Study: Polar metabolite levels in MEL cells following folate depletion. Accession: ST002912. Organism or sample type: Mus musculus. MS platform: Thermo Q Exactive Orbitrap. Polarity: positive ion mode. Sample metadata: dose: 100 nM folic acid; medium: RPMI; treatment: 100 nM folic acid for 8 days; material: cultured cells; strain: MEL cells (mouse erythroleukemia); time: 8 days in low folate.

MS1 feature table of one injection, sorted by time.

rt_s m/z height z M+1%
370 211.200 6.4e4 - -
370 173.128 6.2e4 - -
370 323.145 5.7e4 - -
371 91.743 6.0e4 - -
371 153.051 5.7e4 - -
374 155.154 1.1e5 - -
374 238.180 6.4e4 - -
374 321.129 6.2e4 - -
375 114.055 2.8e5 - -
375 155.054 1.2e5 - -
375 283.149 9.6e4 - -
375 150.064 8.7e4 - -
375 451.007 6.7e4 - -
375 133.072 6.4e4 - -
375 126.066 6.1e4 - -
375 229.043 6.1e4 - -
375 343.295 6.1e4 - -
375 358.222 5.7e4 - -
377 218.113 2.4e5 - -
377 148.060 2.3e5 - -
377 264.155 1.0e5 - -
377 136.022 7.1e4 - -
377 570.457 6.3e4 - -
378 223.129 6.5e5 1 9
378 210.061 5.4e5 - -
378 199.180 2.6e5 - -
378 185.165 2.4e5 - -
380 146.060 9.2e4 - -
380 782.565 5.8e4 - -
381 159.092 2.4e5 - -
381 238.092 1.4e5 - -
381 198.104 7.0e4 - -
381 300.216 6.3e4 - -
381 91.743 6.2e4 - -
382 383.399 6.8e5 - -
382 215.131 1.2e5 - -
382 227.079 9.8e4 - -
384 158.068 6.7e5 - -
384 199.107 6.1e5 - -
384 207.061 3.7e5 - -
384 235.092 3.3e5 - -
384 182.190 3.3e5 - -
384 157.071 1.5e5 - -
384 162.112 1.4e5 - -
384 140.044 1.4e5 - -
384 234.982 1.2e5 - -
384 243.053 1.1e5 - -
384 156.066 9.9e4 - -
384 191.066 7.4e4 - -
384 281.134 7.3e4 - -
384 191.111 5.8e4 - -
385 104.053 3.8e5 - -
385 120.065 1.8e5 - -
385 102.055 1.5e5 - -
385 353.192 1.0e5 - -
385 228.098 6.3e4 - -
385 388.189 6.3e4 - -
385 153.057 5.9e4 - -
385 228.123 5.8e4 - -
387 154.056 2.4e5 - -
387 151.058 1.6e5 - -
387 155.075 1.1e5 - -
387 172.067 7.6e4 - -
387 156.987 5.8e4 - -
388 155.069 7.2e5 - -
388 148.043 3.1e5 - -
388 109.063 2.2e5 - -
388 166.053 1.1e5 - -
388 160.152 1.0e5 - -
388 100.112 8.6e4 - -
388 240.142 6.2e4 - -
390 371.148 4.2e5 1 16
390 377.162 3.1e5 1 13
390 426.187 2.4e5 1 20
390 150.065 1.3e5 - -
390 663.453 9.6e4 - -
390 360.977 8.3e4 - -
390 151.055 7.7e4 - -
390 266.159 7.0e4 - -
390 287.232 6.8e4 - -
391 184.133 6.4e4 - -
391 325.160 1.8e5 - -
393 428.083 1.5e5 - -
393 410.073 1.0e5 - -
393 365.172 7.1e4 - -
393 186.112 5.9e4 - -
394 126.055 2.1e5 - -
394 467.167 7.2e4 - -
394 293.151 3.2e5 1 13
394 348.052 7.2e4 - -
395 371.128 5.8e5 1 13
395 138.055 5.8e5 - -
395 260.053 4.9e5 - -
395 144.065 4.4e5 - -
395 248.093 1.9e5 - -
395 370.132 1.8e5 - -
395 168.065 1.6e5 - -
395 326.071 1.2e5 - -
395 116.126 1.2e5 - -
395 230.083 1.1e5 - -
